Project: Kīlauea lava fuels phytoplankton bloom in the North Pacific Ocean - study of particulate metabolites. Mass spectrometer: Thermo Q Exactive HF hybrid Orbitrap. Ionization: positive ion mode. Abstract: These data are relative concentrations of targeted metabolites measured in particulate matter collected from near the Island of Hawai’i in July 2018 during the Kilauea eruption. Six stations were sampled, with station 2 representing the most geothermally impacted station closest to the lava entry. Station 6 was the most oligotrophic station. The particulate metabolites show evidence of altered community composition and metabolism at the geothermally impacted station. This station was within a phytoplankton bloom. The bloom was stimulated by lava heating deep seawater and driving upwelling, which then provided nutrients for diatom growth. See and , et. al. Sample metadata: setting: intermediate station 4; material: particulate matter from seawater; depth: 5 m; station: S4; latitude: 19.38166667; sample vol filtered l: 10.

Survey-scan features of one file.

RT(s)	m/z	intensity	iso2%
225	173.081	1.7e5	-
225	262.165	1.4e5	-
226	176.013	2.2e5	-
226	120.024	7.5e5	-
226	111.522	4.8e4	-
226	279.170	4.3e4	-
227	119.086	3.7e4	-
228	120.024	6.8e5	-
228	94.546	1.2e5	-
229	99.014	6.2e4	-
229	460.239	7.1e4	-
229	222.626	4.7e4	-
230	216.096	1.1e5	-
230	157.086	4.0e4	-
232	111.538	3.5e4	-
232	123.046	4.1e4	-
233	120.024	6.2e5	-
233	172.996	4.3e4	-
233	151.091	6.9e4	-
233	241.068	6.5e4	-
233	231.123	4.9e4	-
233	236.113	2.0e5	-
233	264.144	4.8e4	-
234	159.065	1.1e5	-
234	217.191	2.0e5	-
234	157.170	6.1e4	-
234	109.102	4.1e5	-
234	212.126	4.0e4	-
235	148.073	4.1e4	-
235	155.107	1.4e5	-
235	111.522	5.1e4	-
235	171.101	4.6e4	-
235	125.096	2.1e5	-
235	153.091	1.7e5	-
235	123.045	3.5e4	-
236	142.123	7.3e5	-
236	210.110	4.3e5	-
236	124.112	3.8e5	-
236	107.086	1.4e5	-
236	173.117	6.9e4	-
236	152.107	6.5e4	-
236	267.102	5.9e4	-
236	152.016	4.5e4	-
236	233.186	7.0e5	-
236	135.080	1.0e5	-
236	146.060	1.0e5	-
236	154.568	5.3e4	-
236	120.024	5.7e5	-
237	119.086	5.2e4	-
237	292.026	4.5e4	-
238	157.086	3.9e4	-
238	227.148	2.3e5	-
238	123.046	3.6e4	-
238	148.106	7.5e4	-
238	222.627	4.6e4	-
239	120.024	5.9e5	-
239	228.151	3.7e4	-
239	130.159	4.6e4	-
239	99.014	4.3e4	-
241	111.021	5.9e5	-
241	111.522	5.7e4	-
241	358.270	3.6e4	-
242	111.985	1.4e5	-
242	418.247	1.3e5	-
242	99.014	5.1e4	-
243	212.118	9.7e4	-
243	111.522	5.5e4	-
244	188.563	1.6e5	-
244	120.024	5.5e5	-
244	279.170	4.8e4	-
245	333.144	4.8e4	-
245	188.563	1.4e5	-
245	174.149	9.2e4	-
246	156.138	5.3e4	-
246	94.546	1.1e5	-
246	111.522	5.3e4	-
247	156.991	2.3e5	-
247	260.128	1.1e5	-
248	120.024	5.1e5	-
248	157.086	4.4e4	-
248	504.338	6.4e4	-
249	459.280	1.1e5	-
249	182.067	8.4e4	-
249	481.262	6.2e4	-
249	159.006	4.2e4	-
249	257.136	3.9e4	-
249	199.093	3.7e4	-
249	99.014	4.9e4	-
250	111.538	3.5e4	-
250	123.046	4.5e4	-
251	157.086	3.6e4	-
252	94.546	1.4e5	-
252	99.014	5.5e4	-
252	104.031	2.9e5	-
252	127.967	3.9e4	-
253	490.286	1.9e5	-
253	120.024	5.3e5	-
253	227.983	2.0e5	-
254	149.023	2.7e5	-
254	222.626	5.4e4	-
254	123.046	5.0e4	-
255	349.223	1.3e5	-
255	467.106	9.1e4	-
255	170.469	9.0e4	-
255	405.135	2.6e5	-
255	252.080	2.5e5	-
255	382.150	2.1e5	-
255	188.563	1.8e5	-
255	231.567	8.3e4	-
255	382.156	5.1e4	-
256	216.096	9.6e4	-
256	94.547	1.2e5	-
256	111.538	4.4e4	-
256	210.106	3.7e4	-
257	149.023	2.8e5	-
257	153.055	7.2e4	-
257	192.096	4.7e4	-
258	158.003	7.0e5	-
258	149.023	2.9e5	-
258	213.283	3.5e4	-
258	130.008	4.5e5	-
258	156.991	2.5e5	-
258	188.563	1.8e5	-
258	504.265	8.3e4	-
258	119.086	4.1e4	-
259	151.096	4.2e4	-
259	105.954	2.1e5	-
259	189.980	1.0e5	-
259	103.956	4.7e5	-
259	147.984	4.4e5	-
259	145.979	1.6e5	-
259	216.095	9.2e4	-
259	147.977	7.6e4	-
259	191.978	4.8e4	-
259	311.124	4.1e4	-
259	171.101	3.9e4	-
259	121.966	7.9e5	-
259	137.988	4.6e5	-
259	123.965	3.7e5	-
259	222.628	5.7e4	-
260	149.023	2.9e5	-
260	141.983	6.6e4	-
260	144.968	3.8e4	-
260	172.996	4.6e4	-
261	94.546	1.1e5	-
261	119.086	3.9e4	-
261	124.043	1.5e5	-
261	111.538	4.4e4	-
262	123.046	5.7e4	-
262	167.982	4.4e4	-
262	195.102	4.3e4	-
262	157.086	3.6e4	-
262	99.014	3.8e4	-
263	156.991	2.5e5	-
263	111.021	5.7e5	-
263	149.023	2.9e5	-
263	94.546	1.2e5	-
263	111.522	4.5e4	-
263	247.138	4.0e4	-
264	111.538	4.4e4	-
265	179.107	3.6e4	-
265	119.086	3.6e4	-
265	157.086	3.5e4	-
266	95.050	9.2e5	-
266	176.992	5.1e4	-
266	567.374	6.9e5	5
266	276.123	1.6e5	-
266	303.164	1.1e5	-
267	589.356	6.3e4	-
267	111.021	5.3e5	-
267	462.273	1.5e5	-
268	94.546	1.2e5	-
268	366.212	6.3e4	-
268	111.522	5.0e4	-
268	99.014	4.7e4	-
268	245.041	3.5e4	-
269	280.175	4.1e4	-
269	228.014	3.7e4	-
269	263.149	3.7e4	-
270	520.333	5.4e5	-
270	111.538	4.8e4	-
270	156.991	2.5e5	-
270	503.306	6.8e4	-
270	177.127	3.7e4	-
270	525.288	3.6e4	-
271	283.165	7.7e4	-
271	123.046	6.5e4	-
272	95.050	9.3e5	-
272	188.563	1.9e5	-
272	99.014	3.9e4	-
273	249.154	1.7e5	-
273	158.986	1.1e5	-
273	232.127	7.2e4	-
274	156.991	2.6e5	-
274	260.001	1.7e5	-
274	222.627	5.5e4	-
274	95.050	8.8e5	-
275	111.021	6.1e5	-
275	534.312	1.4e5	-
275	111.538	3.9e4	-
275	123.046	7.1e4	-
275	160.030	1.0e5	-
276	120.024	4.1e5	-
277	95.050	9.0e5	-
277	381.137	1.1e5	-
279	120.024	3.8e5	-
279	99.014	5.0e4	-
280	548.291	6.2e4	-
280	188.563	2.1e5	-
280	123.046	7.3e4	-
280	111.538	4.7e4	-
280	149.023	3.0e5	-
280	111.522	5.3e4	-
281	95.050	8.4e5	-
281	222.628	5.0e4	-
282	193.102	1.4e5	-
283	119.086	3.6e4	-
283	95.050	7.6e5	-
283	188.563	1.7e5	-
283	120.024	3.5e5	-
284	266.884	4.5e4	-
284	215.128	4.5e4	-
285	95.050	7.6e5	-
285	197.117	1.1e5	-
286	506.299	1.4e5	-
286	309.908	3.8e4	-
286	188.563	1.6e5	-
286	539.379	7.8e4	-
287	564.359	2.7e5	-
287	120.024	3.5e5	-
288	199.133	6.2e4	-
288	166.080	4.1e4	-
288	169.977	6.1e5	-
288	229.164	2.6e5	-
288	156.991	2.4e5	-
288	216.096	9.1e4	-
288	247.174	6.9e4	-
288	94.546	1.2e5	-
289	149.023	2.7e5	-
289	111.538	4.7e4	-
290	95.050	8.3e5	-
290	188.563	2.1e5	-
290	99.014	5.0e4	-
290	123.046	8.0e4	-
290	102.042	3.6e4	-
290	94.546	1.2e5	-
290	111.522	7.0e4	-
290	352.125	5.5e4	-
291	156.991	2.5e5	-
291	578.338	1.0e5	-
292	95.050	8.6e5	-
292	149.023	2.8e5	-
292	121.966	3.1e5	-
292	393.219	3.7e4	-
292	214.115	3.5e4	-
292	170.980	3.4e4	-
293	188.563	2.2e5	-
293	113.108	6.1e4	-
293	597.421	2.1e5	-
293	184.003	1.3e5	-
293	123.046	7.5e4	-
293	318.187	4.0e4	-
294	190.058	3.9e4	-
294	188.563	2.0e5	-
294	111.522	4.6e4	-
294	119.086	3.7e4	-
295	548.272	2.8e5	-
295	103.956	2.6e5	-
295	293.613	4.0e4	-
295	134.090	5.1e5	-
295	99.014	4.3e4	-
295	90.507	3.6e4	-
296	111.021	5.8e5	-
296	212.165	9.9e4	-
296	183.111	8.3e4	-
296	188.563	1.9e5	-
296	172.071	1.5e5	-
297	151.558	1.3e5	-
297	111.522	5.1e4	-
297	266.061	4.2e4	-
297	380.005	4.1e4	-
297	111.021	5.3e5	-
297	280.075	3.5e4	-
297	301.102	2.2e5	-
297	160.060	1.9e5	-
297	122.089	1.4e5	-
297	163.579	1.0e5	-
297	317.074	9.4e4	-
297	390.033	6.3e4	-
297	328.063	5.1e4	-
297	159.041	5.0e4	-
297	282.091	3.6e4	-
297	123.097	3.5e4	-
298	306.081	4.6e5	-
298	265.054	3.6e5	-
298	296.052	1.9e5	30
298	342.129	1.1e5	-
298	440.170	9.5e4	-
298	171.065	8.6e4	-
298	277.056	8.5e4	-
298	132.078	8.1e4	-
298	198.129	6.9e4	-
298	237.083	6.0e4	-
298	152.071	5.7e4	-
298	226.160	5.6e4	-
298	203.084	5.6e4	-
298	358.043	5.2e4	-
298	380.025	5.0e4	-
298	300.096	4.9e4	-
298	220.589	4.2e4	-
298	285.124	4.0e4	-
298	139.547	4.0e4	-
298	130.541	3.8e4	-
298	175.117	3.7e4	-
298	318.034	3.6e4	-
298	151.091	2.7e5	-
298	292.092	5.2e4	-
298	399.144	5.0e4	-
298	307.084	4.8e4	-
298	143.066	4.5e4	-
298	283.065	4.3e4	-
298	137.112	3.6e4	-
298	333.119	5.8e4	-
298	305.075	4.2e4	-
299	150.552	8.3e4	-
299	179.089	5.6e4	-
299	95.050	7.7e5	-
299	111.021	5.9e5	-
300	595.405	5.7e4	-
300	94.546	1.3e5	-
300	99.014	4.3e4	-
301	608.385	1.3e5	-
301	156.991	2.4e5	-
301	550.326	8.2e4	-
302	95.050	6.5e5	-
302	141.983	6.0e4	-
303	156.991	2.4e5	-
303	123.046	8.4e4	-
303	172.996	3.7e4	-
303	120.024	2.9e5	-
303	239.128	3.6e4	-
303	263.111	4.6e4	-
303	119.086	3.5e4	-
304	94.546	1.3e5	-
304	309.227	3.8e4	-
304	156.991	2.3e5	-
304	188.563	1.9e5	-
304	113.017	4.7e4	-
305	111.021	5.9e5	-
305	123.046	9.5e4	-
305	99.014	3.5e4	-
305	622.365	7.2e4	-
306	111.522	6.1e4	-
306	222.629	4.3e4	-
306	249.154	5.6e4	-
307	99.014	4.1e4	-
308	245.138	1.6e5	-
308	94.546	1.3e5	-
308	227.128	7.5e4	-
308	280.175	4.2e4	-
309	195.081	2.0e5	-
309	111.522	4.3e4	-
309	189.112	9.7e4	-
309	171.101	9.5e4	-
309	284.058	4.9e4	-
309	206.139	4.3e4	-
310	155.060	1.5e5	-
310	309.112	1.4e5	-
310	268.086	1.2e5	-
310	175.573	1.1e5	-
310	221.060	7.9e4	-
310	125.096	7.6e4	-
310	211.094	5.7e4	-
310	344.207	9.9e4	-
310	183.102	5.7e4	-
310	119.086	5.0e4	-
310	274.103	3.6e4	-
310	316.175	5.6e4	-
310	321.131	4.5e4	-
311	339.069	2.7e5	-
311	380.095	8.5e4	-
311	293.999	8.1e4	-
311	320.057	4.0e4	-
311	199.054	3.8e4	-
311	186.185	3.7e4	-
311	171.149	6.0e5	-
311	278.027	3.8e5	-
311	196.048	3.5e5	-
311	180.073	2.7e5	-
311	199.181	1.1e5	-
311	189.060	1.0e5	-
311	236.071	7.9e4	-
311	198.185	4.0e4	-
312	149.023	3.5e5	-
312	167.548	1.4e5	-
312	216.096	1.3e5	-
312	279.159	1.1e5	-
312	262.050	7.0e4	-
312	141.983	7.0e4	-
312	228.232	4.8e4	-
